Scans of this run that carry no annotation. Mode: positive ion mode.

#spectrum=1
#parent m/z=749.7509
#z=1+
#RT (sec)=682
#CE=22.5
ProductMz	Height
88.1120	7
102.1277	100

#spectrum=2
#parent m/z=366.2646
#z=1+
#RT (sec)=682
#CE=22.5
ProductMz	Height
88.1121	100

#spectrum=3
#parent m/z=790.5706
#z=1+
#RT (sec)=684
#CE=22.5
ProductMz	Height
88.1120	6
142.9482	100
184.0736	8
398.8310	22
496.8053	21
670.6106	90

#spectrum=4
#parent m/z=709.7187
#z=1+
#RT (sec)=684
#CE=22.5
ProductMz	Height
88.1121	100

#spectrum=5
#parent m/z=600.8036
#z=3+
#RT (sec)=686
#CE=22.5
ProductMz	Height
284.8878	5
386.8352	20
404.8473	100
502.8253	5

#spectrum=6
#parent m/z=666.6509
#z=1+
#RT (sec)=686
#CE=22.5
ProductMz	Height
88.1120	4
252.2689	4
264.2685	100
282.2800	8
339.2906	6
341.3045	18
365.3052	16
367.3207	8
494.0213	4
586.5893	15
604.6025	68
631.5670	39

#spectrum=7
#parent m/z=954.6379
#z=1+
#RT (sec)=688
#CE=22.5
ProductMz	Height
758.5312	15
834.6774	100

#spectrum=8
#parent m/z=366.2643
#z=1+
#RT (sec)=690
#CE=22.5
ProductMz	Height
88.1121	100

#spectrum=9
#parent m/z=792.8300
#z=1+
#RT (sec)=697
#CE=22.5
ProductMz	Height
88.1122	100
705.7212	13

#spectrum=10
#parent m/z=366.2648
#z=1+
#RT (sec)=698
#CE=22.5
ProductMz	Height
88.1121	100

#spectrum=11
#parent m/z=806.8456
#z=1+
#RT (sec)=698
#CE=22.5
ProductMz	Height
102.1278	100
184.0741	10

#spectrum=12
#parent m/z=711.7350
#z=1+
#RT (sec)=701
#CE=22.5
ProductMz	Height
88.1121	100

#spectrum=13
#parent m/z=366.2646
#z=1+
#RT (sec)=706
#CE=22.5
ProductMz	Height
88.1121	100

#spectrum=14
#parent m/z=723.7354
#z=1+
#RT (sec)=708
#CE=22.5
ProductMz	Height
88.1121	100

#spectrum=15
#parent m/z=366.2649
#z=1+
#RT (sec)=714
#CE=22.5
ProductMz	Height
88.1121	100

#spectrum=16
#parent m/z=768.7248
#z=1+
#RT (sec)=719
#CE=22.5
ProductMz	Height
88.1121	100
142.9483	10

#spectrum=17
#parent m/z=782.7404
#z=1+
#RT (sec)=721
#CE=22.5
ProductMz	Height
102.1278	100

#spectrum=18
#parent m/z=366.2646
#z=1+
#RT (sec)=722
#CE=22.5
ProductMz	Height
88.1121	100

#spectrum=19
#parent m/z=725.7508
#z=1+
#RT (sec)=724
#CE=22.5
ProductMz	Height
88.1121	100

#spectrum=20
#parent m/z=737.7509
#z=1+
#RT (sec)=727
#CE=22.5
ProductMz	Height
88.1121	100
91.2341	5

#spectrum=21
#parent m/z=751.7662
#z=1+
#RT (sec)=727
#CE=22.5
ProductMz	Height
88.1121	8
102.1278	100

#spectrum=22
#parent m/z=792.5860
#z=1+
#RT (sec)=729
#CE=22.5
ProductMz	Height
88.1121	6
142.9483	100
672.6241	55

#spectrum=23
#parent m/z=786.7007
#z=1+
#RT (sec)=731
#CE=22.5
ProductMz	Height
88.1121	100
184.0737	20

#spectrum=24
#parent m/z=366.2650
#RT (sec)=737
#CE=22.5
ProductMz	Height
88.1121	100

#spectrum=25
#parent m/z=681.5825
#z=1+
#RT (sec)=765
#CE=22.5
ProductMz	Height
255.2104	100
537.4631	16

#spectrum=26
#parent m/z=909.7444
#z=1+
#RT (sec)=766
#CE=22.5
ProductMz	Height
68.8604	28
70.0303	32
70.5204	22
75.3943	24
91.2350	100
93.7509	26
118.7198	30

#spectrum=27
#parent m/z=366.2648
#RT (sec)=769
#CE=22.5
ProductMz	Height
88.1121	100

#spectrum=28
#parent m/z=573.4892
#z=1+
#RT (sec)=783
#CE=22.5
ProductMz	Height
95.0857	12
97.1006	7
99.9995	6
120.9942	7
160.8428	6
205.7878	6
237.2224	8
523.8058	7
573.4878	100

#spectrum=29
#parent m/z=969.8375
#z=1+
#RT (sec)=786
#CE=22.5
ProductMz	Height
184.0733	100

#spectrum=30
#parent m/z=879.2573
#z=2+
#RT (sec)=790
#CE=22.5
ProductMz	Height
223.0640	23
225.0431	9
281.0525	6
285.0106	21
299.0604	42
300.0612	8
355.0698	100
356.0703	30
359.0296	39
360.0292	8
371.1028	38
429.0916	26
430.0850	5
444.8293	5
445.1241	6
636.4620	6
689.0626	6
921.7407	8

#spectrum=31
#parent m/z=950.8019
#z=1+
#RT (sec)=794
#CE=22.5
ProductMz	Height
88.1122	100
203.1799	4
342.3040	9
628.5354	5
629.5333	10

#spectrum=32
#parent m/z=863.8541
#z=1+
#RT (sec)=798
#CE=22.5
ProductMz	Height
88.1121	100
197.0803	13

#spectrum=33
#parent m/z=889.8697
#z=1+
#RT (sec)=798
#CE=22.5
ProductMz	Height
88.1121	100

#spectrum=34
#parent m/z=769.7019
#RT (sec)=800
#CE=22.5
ProductMz	Height
293.0020	16
324.3226	15
469.4166	32
470.4178	14
482.4692	16
494.4300	25
495.4313	67
496.4424	84
497.4480	89
498.4453	33
522.4609	56
523.4646	100
524.4661	58
550.4888	23
551.4944	69
552.4946	34
585.8492	14
705.6785	18

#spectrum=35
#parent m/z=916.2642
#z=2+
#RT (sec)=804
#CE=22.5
ProductMz	Height
149.0445	4
223.0646	9
225.0433	8
285.0101	27
299.0606	37
300.0649	7
341.0204	4
355.0700	100
356.0705	34
357.0702	5
359.0274	43
360.0336	5
371.1018	26
429.0905	25
430.0903	5
445.1219	5
627.9755	4
1115.1006	5

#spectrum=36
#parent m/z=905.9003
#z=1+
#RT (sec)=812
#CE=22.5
ProductMz	Height
102.1277	100

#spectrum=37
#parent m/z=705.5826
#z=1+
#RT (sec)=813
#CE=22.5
ProductMz	Height
82.0319	2
111.8652	2
117.1247	2
141.8541	2
174.1270	3
494.1036	2
610.3992	2
705.5840	100

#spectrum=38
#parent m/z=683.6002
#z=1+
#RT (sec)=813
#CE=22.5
ProductMz	Height
55.0182	20
89.0056	19
115.0213	17
143.0162	100
408.3948	4
588.0372	5

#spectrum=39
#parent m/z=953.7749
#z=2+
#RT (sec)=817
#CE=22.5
ProductMz	Height
223.0638	21
281.0515	5
285.0096	20
299.0607	42
301.0626	6
341.0140	5
355.0700	100
356.0703	42
357.0695	7
359.0301	39
361.0319	6
371.1015	33
429.0868	15
430.0903	16
431.0878	6
588.0695	6
732.0775	5
955.6772	6

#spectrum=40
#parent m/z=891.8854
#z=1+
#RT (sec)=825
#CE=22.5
ProductMz	Height
88.1121	100
89.1155	5
102.1278	5

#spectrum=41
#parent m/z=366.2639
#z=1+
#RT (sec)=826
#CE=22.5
ProductMz	Height
88.1121	100

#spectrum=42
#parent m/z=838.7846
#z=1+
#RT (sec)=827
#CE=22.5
ProductMz	Height
88.1121	100

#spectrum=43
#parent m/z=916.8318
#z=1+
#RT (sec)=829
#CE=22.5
ProductMz	Height
88.1121	100
114.0663	4

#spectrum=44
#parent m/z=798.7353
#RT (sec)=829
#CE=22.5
ProductMz	Height
57.0702	19
391.3340	19
497.4454	38
498.4512	77
522.4600	18
523.4622	74
524.4674	79
525.4722	94
526.4882	48
550.4919	18
551.4929	77
552.4983	100
553.4971	23
567.7485	19
579.5280	18
580.5291	27
593.5065	19
624.2021	17

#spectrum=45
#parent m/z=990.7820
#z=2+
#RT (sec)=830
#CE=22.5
ProductMz	Height
223.0643	19
225.0425	5
239.0952	5
285.0103	20
299.0619	41
300.0617	6
355.0703	100
356.0708	33
357.0676	17
359.0288	44
360.0307	15
371.1017	26
372.1026	6
415.0369	5
429.0881	24
430.0924	13
431.0888	6
445.1220	5

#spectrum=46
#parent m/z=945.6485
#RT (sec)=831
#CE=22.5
ProductMz	Height
88.1124	16
142.9481	100
825.6934	46

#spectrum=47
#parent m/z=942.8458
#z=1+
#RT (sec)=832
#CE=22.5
ProductMz	Height
88.1121	100
114.0664	9

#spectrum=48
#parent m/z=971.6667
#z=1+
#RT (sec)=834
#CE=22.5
ProductMz	Height
96.1277	4
99.0650	4
142.9482	100
144.8744	4
301.3643	5
851.7096	54
866.8154	5

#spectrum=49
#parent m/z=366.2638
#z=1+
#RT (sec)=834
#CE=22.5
ProductMz	Height
88.1121	100

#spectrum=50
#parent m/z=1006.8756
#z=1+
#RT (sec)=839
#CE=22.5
ProductMz	Height
102.1278	100

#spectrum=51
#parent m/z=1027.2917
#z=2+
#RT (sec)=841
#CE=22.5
ProductMz	Height
149.0449	4
184.0731	15
223.0636	11
225.0425	5
281.0497	5
285.0092	23
299.0608	34
341.0172	5
355.0697	100
356.0715	29
357.0701	5
359.0288	40
360.0297	11
371.1011	21
429.0880	30
430.0918	13

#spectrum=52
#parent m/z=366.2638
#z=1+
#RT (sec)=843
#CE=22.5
ProductMz	Height
88.1121	100

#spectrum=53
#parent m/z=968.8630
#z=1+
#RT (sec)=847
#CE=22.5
ProductMz	Height
88.1121	100

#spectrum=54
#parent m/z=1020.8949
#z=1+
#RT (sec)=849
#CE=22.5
ProductMz	Height
76.9238	4
88.1122	100
157.0985	5
207.8504	4
423.8334	5
437.9438	5
841.2965	5

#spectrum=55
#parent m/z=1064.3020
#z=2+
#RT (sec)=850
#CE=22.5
ProductMz	Height
223.0632	6
225.0432	5
239.0961	5
285.0101	27
286.0089	5
299.0614	40
341.0165	9
355.0700	100
356.0701	31
357.0676	13
359.0283	47
360.0298	11
371.1011	28
372.1033	6
429.0890	29
430.0899	12
445.1203	5
1607.5319	5

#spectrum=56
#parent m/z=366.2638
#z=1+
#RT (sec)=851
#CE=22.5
ProductMz	Height
88.1121	100

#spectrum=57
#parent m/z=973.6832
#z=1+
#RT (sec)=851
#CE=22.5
ProductMz	Height
102.1281	5
116.1438	5
142.9480	100
853.7280	42

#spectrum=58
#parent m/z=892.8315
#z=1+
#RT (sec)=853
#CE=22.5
ProductMz	Height
88.1121	100

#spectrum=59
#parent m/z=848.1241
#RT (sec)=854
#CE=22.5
ProductMz	Height
61.0544	5
81.0699	4
83.0855	4
95.0855	7
265.2524	6
549.4880	100
575.5035	50
577.5190	56
603.5348	17

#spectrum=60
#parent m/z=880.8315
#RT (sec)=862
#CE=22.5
ProductMz	Height
88.1121	100
97.8621	7
598.4896	6
600.5055	4
624.5086	5

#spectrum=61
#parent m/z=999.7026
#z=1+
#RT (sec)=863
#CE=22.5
ProductMz	Height
88.0446	7
88.1120	100
89.1152	13
101.9226	6
142.9481	99
207.0159	8
341.1883	7
349.6907	7
879.7437	78

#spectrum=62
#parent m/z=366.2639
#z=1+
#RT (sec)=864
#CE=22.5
ProductMz	Height
88.1121	100

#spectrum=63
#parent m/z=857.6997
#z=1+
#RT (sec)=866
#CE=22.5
ProductMz	Height
69.9854	70
99.9500	68
779.1860	99
847.4669	95
853.3286	92
857.7087	100

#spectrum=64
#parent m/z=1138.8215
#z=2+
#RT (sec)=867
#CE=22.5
ProductMz	Height
223.0645	5
225.0424	12
239.0958	5
285.0104	26
286.0112	4
299.0618	42
300.0636	5
355.0695	100
356.0701	31
357.0688	14
359.0278	46
360.0299	14
361.0278	4
371.1011	26
372.1024	5
429.0894	28
430.0895	13
431.0841	4

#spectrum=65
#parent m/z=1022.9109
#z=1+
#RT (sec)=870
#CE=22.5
ProductMz	Height
88.1121	100

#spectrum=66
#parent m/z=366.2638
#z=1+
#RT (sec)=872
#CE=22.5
ProductMz	Height
88.1121	100

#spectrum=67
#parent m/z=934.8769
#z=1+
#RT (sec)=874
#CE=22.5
ProductMz	Height
74.0965	10
102.1278	100

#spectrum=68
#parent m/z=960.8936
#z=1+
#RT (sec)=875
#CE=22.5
ProductMz	Height
102.1278	100

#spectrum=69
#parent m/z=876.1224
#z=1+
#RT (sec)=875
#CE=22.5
ProductMz	Height
95.0856	4
265.2525	7
577.5193	100
603.5349	40

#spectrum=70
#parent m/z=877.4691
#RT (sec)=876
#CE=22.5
ProductMz	Height
81.0699	4
83.0856	4
95.0856	6
109.1012	5
239.2370	4
265.2524	8
577.5192	100
578.5226	40
603.5349	39
604.5383	16

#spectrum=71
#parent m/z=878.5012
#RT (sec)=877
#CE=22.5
ProductMz	Height
81.0690	5
83.0846	5
95.0855	7
97.1012	4
109.1012	5
265.2524	7
266.2556	5
576.5074	5
577.5189	45
578.5227	100
579.5256	29
603.5345	15
604.5380	39
605.5422	14
606.5534	5

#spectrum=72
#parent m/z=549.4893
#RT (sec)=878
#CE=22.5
ProductMz	Height
57.0703	8
69.0701	6
71.0856	9
95.0855	13
487.7621	8
549.4863	100

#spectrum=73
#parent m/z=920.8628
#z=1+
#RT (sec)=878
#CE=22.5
ProductMz	Height
88.1121	100

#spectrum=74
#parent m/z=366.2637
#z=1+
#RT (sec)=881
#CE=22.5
ProductMz	Height
88.1122	100

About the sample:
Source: Homo sapiens
Instrument: Thermo Q Exactive Orbitrap
Time: 24 h
Material: HepG2 cells
Method: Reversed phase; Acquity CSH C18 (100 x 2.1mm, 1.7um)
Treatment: desaturase inhibitor
Strain: HepG2
Sample: variable: SDC_i
Project: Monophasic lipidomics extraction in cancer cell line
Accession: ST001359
